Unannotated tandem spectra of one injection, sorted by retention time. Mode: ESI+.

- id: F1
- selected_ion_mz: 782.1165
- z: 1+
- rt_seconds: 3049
    Ion m/z  norm. int.
     86.054           2
     88.060          28
    124.923           4
    184.088         100
    426.798           3
    468.951           2
    510.967           4
    525.917           8
    553.000          18
    584.952           7
//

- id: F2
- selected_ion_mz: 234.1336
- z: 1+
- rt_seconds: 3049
    Ion m/z  norm. int.
     54.962          23
     56.975          10
     58.003           4
     59.051           6
     66.904           3
     68.903           2
     69.934           3
     71.035           7
     83.045          20
     84.983           9
     93.059           6
    101.026          19
    104.955           3
    111.036          55
    114.860           4
    117.119           4
    118.975           3
    129.150           8
    131.015           4
    133.007           6
    147.029          15
    148.808           3
    155.003          75
    159.873           7
    163.964           3
    168.985           3
    173.039          78
    174.086           4
    175.121           3
    177.965          14
    192.088           6
    199.064           8
    205.996          17
    216.063           4
    217.119         100
    219.063           3
//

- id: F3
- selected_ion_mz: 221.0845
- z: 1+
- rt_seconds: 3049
    Ion m/z  norm. int.
     57.084           4
     69.019           4
     73.025          17
     73.986           3
     75.048           8
     91.049          18
     92.002           3
     93.102          11
     95.048           4
    107.054           3
    109.027           4
    121.078           4
    123.037           2
    135.086           3
    149.012         100
    163.071           3
    177.080           5
    205.045           2
    208.847           4
    209.165           3
    210.839           2
//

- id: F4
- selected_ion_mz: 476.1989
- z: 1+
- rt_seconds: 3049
    Ion m/z  norm. int.
     74.073          20
     87.999          91
     89.039          30
     91.025          13
    142.070          82
    149.021          43
    150.155          13
    168.038          43
    168.938          17
    221.041          18
    222.046          45
    223.127          44
    223.999          24
    224.874          16
    226.021          25
    226.919          37
    228.284          14
    229.152          14
    229.919          13
    239.176          25
    240.030          68
    241.006          46
    242.076          32
    283.893          36
    285.884          14
    296.112          23
    296.878          16
    297.208          20
    298.024          13
    299.811          27
    300.675          22
    301.025          28
    301.920          47
    355.788          16
    371.015          22
    372.117         100
//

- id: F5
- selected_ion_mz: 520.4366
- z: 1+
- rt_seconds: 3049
    Ion m/z  norm. int.
     60.021           7
     81.076           6
     88.060          44
     91.011          11
     95.078          10
     97.014           6
    104.122          87
    125.054          10
    148.833          12
    158.983          12
    166.947           7
    167.925           8
    183.981         100
    193.001          15
    203.093          10
    205.171           5
    224.966           6
    239.069           6
    264.058          13
    299.044          12
    300.063          20
    334.130           5
    345.762           6
    346.136           6
    396.157          10
    398.350           5
    415.182           7
    428.744           5
    454.150           7
    467.973           6
    478.274           7
    478.792           7
    483.757           5
    485.103           5
    502.403           9
    503.481           5
//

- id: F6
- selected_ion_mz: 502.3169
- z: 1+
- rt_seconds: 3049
    Ion m/z  norm. int.
     74.086          11
     86.054           5
     88.069         100
    111.134           2
    133.107           6
    214.933           2
    227.080           3
    237.093           3
    307.938           4
    308.366           7
    359.298           3
    415.347           3
    428.001           3
    461.838           2
    467.287           3
    474.386           2
    474.792           2
    483.940           4
    485.362           6
    489.376           4
//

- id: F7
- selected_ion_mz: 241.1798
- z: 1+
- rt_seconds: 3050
    Ion m/z  norm. int.
     54.940          46
     56.971          79
     67.042          10
     69.079          82
     71.000          30
     79.019          13
     83.069          45
     85.074          21
     86.895           9
     91.072           8
     94.991          28
     97.030          44
     99.067          17
    100.129          19
    102.130         100
    105.072          50
    109.066          22
    111.011          20
    113.065          10
    121.053          39
    123.011          14
    125.115          17
    138.999           9
    141.049          21
    145.100          17
    156.907          29
    159.039          11
    163.211          23
    172.851          12
    181.096          34
    182.989          14
    185.159          42
    199.016          25
    204.840           9
    213.072          22
    223.139          47
//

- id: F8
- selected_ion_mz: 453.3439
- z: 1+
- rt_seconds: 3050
    Ion m/z  norm. int.
     57.032           9
     67.023           5
     87.020          10
     89.124           5
    102.093          75
    109.061           8
    121.032           8
    123.106          21
    137.155           6
    139.967           4
    142.068           8
    171.110           4
    174.965           4
    195.970           5
    208.980          10
    210.100          26
    225.090           4
    226.035          13
    239.036           6
    243.241           5
    326.223          18
    327.247           5
    333.128           5
    336.134          20
    347.150           5
    355.726           7
    365.159           5
    369.300           5
    384.700           4
    387.425           4
    393.321           7
    411.062           5
    411.479           8
    416.900           7
    417.288          10
    435.311         100
//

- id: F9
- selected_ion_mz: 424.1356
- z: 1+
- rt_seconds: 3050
    Ion m/z  norm. int.
     57.046          11
     58.931           6
     68.961          10
     70.964           7
     81.104           3
     89.002          20
     97.121           6
     98.976         100
    101.109           3
    102.122          10
    114.882           4
    123.091           5
    133.025          13
    151.075           3
    156.971           5
    166.846           3
    211.060           4
    220.984           4
    231.250           5
    236.153           3
    239.118           8
    255.031           6
    314.969           3
    330.389           4
    340.256           5
    345.864           4
    351.982           7
    352.372          13
    353.908          32
    354.307          13
    356.976           5
    364.288          10
    381.766           6
    382.104          11
    384.241           3
    396.415           3
//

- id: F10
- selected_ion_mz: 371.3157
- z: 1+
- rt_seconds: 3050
    Ion m/z  norm. int.
     57.014          12
     72.929          87
     74.080           8
     75.033          20
     82.968           8
     88.107           9
     91.020          44
     91.949          13
     93.071          15
    101.139          22
    111.011          24
    123.056          10
    129.062          23
    130.072           9
    131.001          11
    147.144           7
    148.108           9
    148.946          14
    151.019           9
    162.973           6
    205.133           6
    253.088           7
    268.984          14
    271.024          22
    285.027          29
    285.823           8
    286.256           9
    286.959         100
    300.953          14
    311.092           6
    317.142          10
    355.011          23
    356.851          20
    357.183          44
    359.651          30
    360.006          10
//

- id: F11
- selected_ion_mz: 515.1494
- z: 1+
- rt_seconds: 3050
    Ion m/z  norm. int.
     88.092         100
     89.099          13
    102.076           9
    105.111           5
    121.077          22
    174.964           4
    184.064           5
    225.075           6
    241.144           3
    244.240           4
    278.907           3
    288.267           3
    317.079           5
    357.093          17
    360.769           4
    371.356           3
    379.682           5
    382.674           3
    384.661          44
    386.873           5
    388.954          12
    392.293           3
    398.830          10
    400.093           5
    402.675          13
    403.160           3
    421.122           6
    426.729          11
    427.271           3
    431.160           5
    455.145           6
    461.285           4
    469.034           5
    472.484           3
    497.017           5
    497.872           3
//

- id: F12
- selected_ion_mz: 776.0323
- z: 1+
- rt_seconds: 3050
    Ion m/z  norm. int.
    102.131          10
    356.654          13
    357.027           8
    384.322           6
    384.894          45
    398.903           6
    399.745          14
    400.302           7
    400.728          10
    426.828          48
    441.737          24
    456.830           6
    467.703           8
    468.919          47
    472.773           9
    483.958          20
    484.830           7
    495.796           8
    510.903         100
    514.795          39
    515.953          12
    521.853           7
    525.727           6
    526.836           9
    527.150           7
    542.936          53
    549.909           7
    552.906          16
    557.668           6
    563.888           9
    564.906          12
    578.894          47
    591.943          22
    606.012          27
    610.875          11
    715.998          49
//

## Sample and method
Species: Homo sapiens
MS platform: Orbitrap Eclipse
Study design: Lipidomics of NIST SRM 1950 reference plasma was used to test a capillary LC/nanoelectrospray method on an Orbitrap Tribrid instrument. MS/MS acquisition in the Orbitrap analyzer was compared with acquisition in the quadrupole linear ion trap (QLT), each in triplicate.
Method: MS/MS in quadrupole linear ion trap
Material: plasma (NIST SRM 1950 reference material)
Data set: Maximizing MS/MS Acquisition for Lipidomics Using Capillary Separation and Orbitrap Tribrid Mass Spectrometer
